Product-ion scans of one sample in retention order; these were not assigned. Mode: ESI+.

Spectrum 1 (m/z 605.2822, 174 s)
181.0475 (72) | 205.0513 (38) | 211.1065 (57) | 247.1339 (34) | 249.1108 (59) | 251.1109 (36) | 265.1462 (100) | 267.1544 (53) | 343.2101 (36) | 423.1399 (36).

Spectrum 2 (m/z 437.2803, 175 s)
151.0359 (38) | 155.0988 (32) | 173.0587 (33) | 181.0582 (26) | 189.1444 (26) | 233.0753 (30) | 249.1006 (49) | 251.1234 (100) | 267.0932 (26) | 279.1246 (29).

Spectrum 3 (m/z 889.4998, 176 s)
111.0427 (7) | 155.1103 (6) | 175.0749 (6) | 193.0870 (8) | 217.1190 (9) | 229.1212 (10) | 247.1320 (18) | 265.1435 (100) | 266.1475 (24) | 267.1464 (7).

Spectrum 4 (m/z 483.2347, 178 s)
137.0582 (21) | 147.0505 (13) | 181.0477 (17) | 221.0977 (12) | 237.0927 (12) | 265.0914 (13) | 267.1631 (16) | 281.1342 (48) | 283.1520 (35) | 481.2620 (100).

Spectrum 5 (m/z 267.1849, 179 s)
115.0535 (60) | 116.0595 (43) | 128.0608 (50) | 129.0700 (87) | 141.0688 (64) | 144.0554 (45) | 159.0774 (100) | 170.0707 (49) | 204.0774 (77) | 249.1131 (45).

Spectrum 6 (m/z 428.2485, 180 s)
104.1072 (33) | 124.9981 (38) | 129.0661 (18) | 157.0606 (18) | 166.0613 (14) | 172.0872 (14) | 173.0973 (13) | 184.0731 (100) | 207.1075 (15) | 245.1411 (25).

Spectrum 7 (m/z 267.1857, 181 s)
115.0543 (100) | 116.0602 (30) | 117.0675 (26) | 128.0627 (54) | 129.0700 (28) | 141.0707 (43) | 143.0492 (21) | 157.0637 (49) | 160.0526 (20) | 161.0599 (26).

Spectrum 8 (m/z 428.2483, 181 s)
98.9866 (19) | 104.1041 (22) | 125.0003 (26) | 133.0991 (17) | 184.0728 (100) | 189.0936 (16) | 233.1148 (19) | 267.1541 (17) | 410.1872 (18) | 425.2145 (17).

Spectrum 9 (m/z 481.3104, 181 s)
137.0593 (80) | 153.0541 (32) | 205.0856 (52) | 237.0897 (31) | 247.0947 (31) | 265.0864 (26) | 265.1447 (54) | 267.1000 (36) | 267.1546 (100) | 281.1367 (27).

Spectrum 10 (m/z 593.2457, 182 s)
181.0470 (55) | 189.0524 (78) | 251.0904 (100) | 265.1480 (50) | 267.1566 (76) | 293.1330 (50) | 309.1309 (68) | 335.1506 (51) | 353.1898 (85) | 367.1785 (78).

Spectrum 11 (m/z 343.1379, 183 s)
105.0386 (10) | 123.0078 (16) | 124.0518 (9) | 125.0241 (13) | 138.0267 (13) | 140.0439 (33) | 153.0507 (18) | 181.0498 (100) | 193.0534 (9) | 341.1906 (9).

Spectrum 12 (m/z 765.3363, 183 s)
161.0969 (29) | 181.0483 (63) | 182.0493 (34) | 219.1002 (24) | 249.1080 (68) | 350.1644 (23) | 381.1538 (26) | 519.1366 (24) | 603.2043 (100) | 604.2129 (28).

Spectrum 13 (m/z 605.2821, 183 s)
249.1095 (84) | 267.1547 (98) | 305.1409 (57) | 307.1176 (80) | 323.1510 (61) | 353.1857 (64) | 363.1396 (60) | 365.1386 (100) | 445.2492 (73) | 603.2100 (61).

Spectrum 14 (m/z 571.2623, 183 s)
181.0492 (100) | 181.0829 (9) | 182.0551 (9) | 199.0589 (7) | 311.1446 (11) | 323.1475 (7) | 325.1649 (9) | 341.1906 (8) | 343.0979 (8) | 569.3193 (15).

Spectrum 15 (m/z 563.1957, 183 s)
167.0703 (47) | 181.0836 (31) | 249.1127 (31) | 252.0770 (28) | 267.1586 (35) | 281.1386 (31) | 305.1276 (28) | 321.1339 (100) | 323.1418 (39) | 365.0890 (43).

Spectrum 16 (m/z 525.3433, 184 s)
154.0618 (26) | 181.0497 (56) | 219.1039 (27) | 265.1415 (30) | 267.1560 (50) | 281.1346 (100) | 282.1404 (28) | 283.1515 (66) | 291.1198 (20) | 320.1098 (22).

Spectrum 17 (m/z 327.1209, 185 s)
105.0695 (22) | 121.0290 (19) | 123.0443 (20) | 130.0766 (20) | 147.0456 (75) | 175.0388 (100) | 176.0464 (23) | 178.0747 (17) | 189.0561 (17) | 325.2003 (23).

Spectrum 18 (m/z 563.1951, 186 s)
181.0473 (44) | 221.0392 (92) | 267.1589 (63) | 319.1147 (50) | 321.1298 (100) | 322.1397 (48) | 323.1449 (53) | 325.1588 (64) | 337.1671 (60) | 365.0869 (97).

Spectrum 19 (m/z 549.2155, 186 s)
181.0509 (68) | 195.0296 (35) | 205.0828 (29) | 281.1331 (31) | 291.1218 (100) | 307.1495 (78) | 309.1288 (29) | 309.1700 (29) | 323.1379 (36) | 325.1903 (30).

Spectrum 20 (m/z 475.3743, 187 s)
121.0625 (39) | 151.0365 (71) | 165.0917 (35) | 181.0487 (100) | 211.0764 (46) | 237.0849 (77) | 237.1224 (38) | 239.1053 (39) | 267.1534 (40) | 279.1322 (34).

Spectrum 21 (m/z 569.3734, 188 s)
140.0502 (56) | 181.0511 (98) | 265.1408 (36) | 267.1531 (49) | 281.1369 (56) | 307.1497 (42) | 311.1434 (35) | 311.1825 (54) | 323.1479 (100) | 325.1958 (47).

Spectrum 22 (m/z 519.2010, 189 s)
181.0508 (71) | 219.1027 (100) | 263.1219 (59) | 265.1015 (77) | 265.1445 (86) | 266.1416 (68) | 279.1167 (80) | 281.1339 (62) | 291.1206 (88) | 323.1527 (64).

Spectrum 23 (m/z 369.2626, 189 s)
137.0976 (18) | 143.0421 (20) | 181.0563 (17) | 230.9899 (18) | 241.1265 (18) | 249.0993 (19) | 253.1739 (18) | 351.1870 (38) | 367.1732 (50) | 367.2104 (100).

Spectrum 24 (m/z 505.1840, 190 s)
153.0514 (33) | 177.1625 (63) | 181.0494 (100) | 251.1247 (59) | 261.1093 (32) | 265.1041 (58) | 265.1415 (57) | 267.1602 (32) | 277.1022 (32) | 281.1366 (43).

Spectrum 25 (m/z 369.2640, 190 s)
148.0513 (40) | 149.0551 (39) | 218.1296 (100) | 236.1358 (46) | 237.1436 (16) | 349.1610 (19) | 349.1904 (16) | 351.2100 (26) | 367.1763 (48) | 367.2084 (62).

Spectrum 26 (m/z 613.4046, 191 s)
151.0362 (64) | 181.0494 (83) | 351.1734 (47) | 353.1909 (100) | 354.1943 (43) | 355.2088 (58) | 367.1674 (38) | 367.1994 (54) | 369.2257 (46) | 370.2264 (34).

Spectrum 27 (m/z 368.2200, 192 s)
121.0636 (21) | 137.1044 (16) | 148.0494 (72) | 149.0575 (20) | 205.0940 (15) | 218.1276 (100) | 236.1375 (72) | 349.1959 (21) | 350.1989 (18) | 351.2173 (17).

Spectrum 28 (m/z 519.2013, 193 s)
151.0358 (39) | 181.0506 (100) | 265.1108 (57) | 265.1425 (45) | 267.1559 (95) | 277.1361 (51) | 281.1374 (41) | 291.1204 (46) | 323.1089 (42) | 517.2510 (42).

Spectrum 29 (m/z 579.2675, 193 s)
145.0621 (16) | 167.0695 (100) | 181.0498 (40) | 233.0772 (30) | 267.1564 (61) | 337.1597 (18) | 339.1768 (25) | 387.1397 (20) | 388.1386 (18) | 577.2260 (21).

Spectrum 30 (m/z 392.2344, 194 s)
151.0735 (15) | 160.0636 (44) | 167.0713 (20) | 172.0627 (29) | 175.0729 (10) | 177.0924 (37) | 189.0636 (18) | 193.0870 (25) | 260.1505 (100) | 261.1541 (19).

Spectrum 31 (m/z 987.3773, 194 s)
151.0392 (13) | 151.0739 (9) | 181.0492 (51) | 189.0817 (11) | 473.1982 (9) | 475.1224 (11) | 489.1343 (16) | 505.1330 (100) | 506.1302 (25) | 507.1358 (13).

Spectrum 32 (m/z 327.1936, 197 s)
103.0538 (34) | 115.0534 (25) | 117.0701 (30) | 122.0352 (61) | 131.0500 (68) | 137.0601 (100) | 157.0609 (31) | 163.0770 (51) | 163.1315 (24) | 325.2021 (29).

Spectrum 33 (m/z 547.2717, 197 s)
165.0890 (13) | 175.1141 (10) | 181.0484 (15) | 267.1573 (100) | 282.1034 (11) | 291.1190 (15) | 303.1210 (11) | 305.1335 (25) | 306.1432 (13) | 307.1562 (35).

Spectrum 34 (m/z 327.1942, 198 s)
103.0514 (31) | 105.0703 (27) | 115.0569 (20) | 122.0350 (22) | 128.0627 (21) | 131.0485 (19) | 137.0577 (100) | 147.0438 (18) | 189.0925 (20) | 325.1869 (21).

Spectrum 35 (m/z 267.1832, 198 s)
102.0443 (52) | 115.0538 (77) | 116.0584 (59) | 145.0669 (63) | 147.0423 (36) | 156.0583 (46) | 173.0594 (100) | 175.0386 (47) | 190.0633 (87) | 249.1500 (74).

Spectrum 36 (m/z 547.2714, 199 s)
181.0497 (16) | 265.1428 (12) | 267.1570 (27) | 283.1504 (12) | 285.1325 (100) | 286.1342 (28) | 287.1063 (15) | 291.1221 (18) | 305.1389 (14) | 307.1539 (18).

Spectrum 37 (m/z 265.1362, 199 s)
102.0470 (32) | 115.0526 (100) | 116.0597 (32) | 117.0710 (46) | 145.0641 (37) | 147.0468 (32) | 156.0562 (31) | 173.0599 (38) | 190.0631 (61) | 227.1263 (32).

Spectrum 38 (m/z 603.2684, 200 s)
166.0585 (15) | 169.0992 (14) | 181.0493 (100) | 182.0524 (15) | 285.1320 (17) | 307.1508 (21) | 338.1716 (18) | 339.1791 (16) | 440.1443 (33) | 441.1520 (14).

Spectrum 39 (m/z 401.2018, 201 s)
156.0556 (60) | 167.0706 (92) | 202.0636 (52) | 217.0867 (100) | 218.0687 (38) | 247.0751 (37) | 271.0930 (52) | 276.0803 (43) | 315.0868 (69) | 330.1053 (38).

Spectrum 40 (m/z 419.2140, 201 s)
115.0531 (39) | 117.0698 (30) | 145.0646 (77) | 156.0572 (32) | 167.0708 (51) | 173.0596 (100) | 190.0624 (62) | 205.0866 (76) | 217.0859 (71) | 315.0865 (32).

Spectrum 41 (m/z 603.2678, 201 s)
137.0609 (50) | 181.0511 (100) | 182.0527 (45) | 185.0459 (26) | 197.0762 (51) | 307.1512 (52) | 321.1632 (27) | 331.1165 (29) | 440.1449 (65) | 441.1516 (83).

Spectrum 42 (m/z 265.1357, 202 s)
102.0466 (26) | 115.0545 (100) | 117.0700 (25) | 128.0621 (19) | 145.0642 (31) | 147.0434 (43) | 157.0619 (22) | 173.0581 (21) | 190.0614 (60) | 217.0864 (23).

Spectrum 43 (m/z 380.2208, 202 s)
121.0630 (13) | 148.0495 (7) | 149.0584 (24) | 149.0965 (5) | 150.0659 (47) | 151.0708 (6) | 248.1394 (100) | 249.1441 (16).

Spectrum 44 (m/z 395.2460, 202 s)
109.0989 (17) | 123.0433 (20) | 151.0411 (12) | 163.0740 (16) | 167.0692 (100) | 168.0850 (19) | 185.1140 (23) | 191.0126 (11) | 223.0955 (12) | 393.1894 (41).

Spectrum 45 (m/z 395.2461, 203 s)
123.0403 (26) | 144.0902 (27) | 145.1003 (40) | 151.0386 (37) | 163.0841 (32) | 167.0692 (97) | 181.0729 (42) | 186.8486 (28) | 205.0910 (27) | 393.1887 (100).

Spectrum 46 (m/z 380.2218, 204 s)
131.0869 (15) | 149.0598 (39) | 150.0636 (23) | 151.0718 (20) | 157.0956 (20) | 187.1912 (15) | 211.1103 (16) | 248.1375 (100) | 249.1439 (16) | 320.1487 (14).

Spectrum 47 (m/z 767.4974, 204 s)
167.0714 (10) | 290.0699 (9) | 353.1572 (9) | 353.1885 (11) | 361.1644 (9) | 365.1505 (11) | 377.1584 (11) | 393.1904 (13) | 395.2022 (100) | 396.2052 (13).

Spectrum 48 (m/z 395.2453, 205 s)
109.1011 (64) | 135.0100 (57) | 137.0580 (100) | 167.0663 (62) | 197.1336 (62) | 210.1283 (78) | 229.0747 (94) | 247.0630 (57) | 392.2112 (71) | 393.1864 (86).

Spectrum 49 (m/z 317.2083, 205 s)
105.0734 (29) | 107.0495 (100) | 108.0520 (7) | 123.0431 (20) | 133.0636 (11) | 134.0680 (11) | 147.0810 (12) | 163.1123 (8) | 165.0166 (34) | 167.0334 (63).

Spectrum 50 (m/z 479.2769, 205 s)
107.0495 (100) | 108.0534 (16) | 133.0641 (24) | 137.0573 (18) | 145.0651 (17) | 147.0806 (17) | 187.1127 (22) | 265.1396 (15) | 281.1544 (16) | 291.1204 (29).

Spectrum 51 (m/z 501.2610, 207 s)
109.0629 (47) | 115.0542 (44) | 181.0496 (62) | 197.0389 (35) | 201.1663 (34) | 241.0845 (49) | 265.1369 (37) | 279.1607 (42) | 419.9235 (34) | 499.2741 (100).

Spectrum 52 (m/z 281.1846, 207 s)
103.0523 (15) | 105.0692 (11) | 107.0491 (100) | 108.0537 (11) | 121.0603 (15) | 123.0772 (12) | 133.0642 (16) | 141.0738 (15) | 147.0828 (14) | 223.0773 (10).

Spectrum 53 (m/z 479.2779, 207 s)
107.0492 (100) | 108.0520 (17) | 121.0655 (11) | 133.0657 (18) | 145.0634 (17) | 147.0803 (18) | 149.0592 (22) | 157.0662 (12) | 187.1106 (22) | 291.1191 (28).

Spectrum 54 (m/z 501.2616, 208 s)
137.0582 (89) | 155.0651 (83) | 173.0970 (79) | 181.0553 (100) | 187.0803 (94) | 191.0732 (82) | 263.1165 (85) | 283.1454 (93) | 482.2232 (99) | 499.3134 (97).

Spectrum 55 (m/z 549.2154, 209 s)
181.0510 (35) | 191.0348 (44) | 192.0365 (29) | 207.1050 (33) | 220.0339 (41) | 267.1544 (40) | 307.1511 (100) | 308.1541 (31) | 335.1793 (29) | 547.1788 (70).

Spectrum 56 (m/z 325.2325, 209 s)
110.0672 (67) | 127.0377 (47) | 137.1327 (44) | 145.0997 (66) | 159.0769 (42) | 181.0516 (100) | 183.1034 (50) | 233.1501 (48) | 323.1502 (76) | 323.1833 (95).

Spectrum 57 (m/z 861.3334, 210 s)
123.0420 (48) | 151.0437 (46) | 181.0489 (66) | 335.1508 (58) | 335.1788 (100) | 337.1721 (65) | 337.1955 (82) | 519.1447 (76) | 520.1487 (47) | 549.1600 (98).

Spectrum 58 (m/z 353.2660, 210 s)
123.0464 (11) | 161.0972 (15) | 168.0819 (13) | 175.0824 (16) | 179.0655 (16) | 253.9754 (11) | 293.1736 (15) | 333.1682 (19) | 351.1788 (100) | 351.2125 (34).

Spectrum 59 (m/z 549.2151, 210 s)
99.0460 (55) | 181.0517 (81) | 220.0368 (100) | 267.1500 (69) | 291.1168 (52) | 303.1318 (50) | 307.1494 (81) | 323.1736 (57) | 349.0931 (55) | 547.2472 (71).

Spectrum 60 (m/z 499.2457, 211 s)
151.0395 (98) | 167.1240 (53) | 181.0448 (68) | 283.1199 (66) | 285.1109 (62) | 319.1534 (60) | 439.1909 (68) | 496.2605 (52) | 497.2366 (100) | 497.2870 (87).

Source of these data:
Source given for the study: LapTop
Mass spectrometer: maXis
Study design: 47 runs from 96-well plate positions, measured on a maXis instrument.
Data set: LapTop v2
Repository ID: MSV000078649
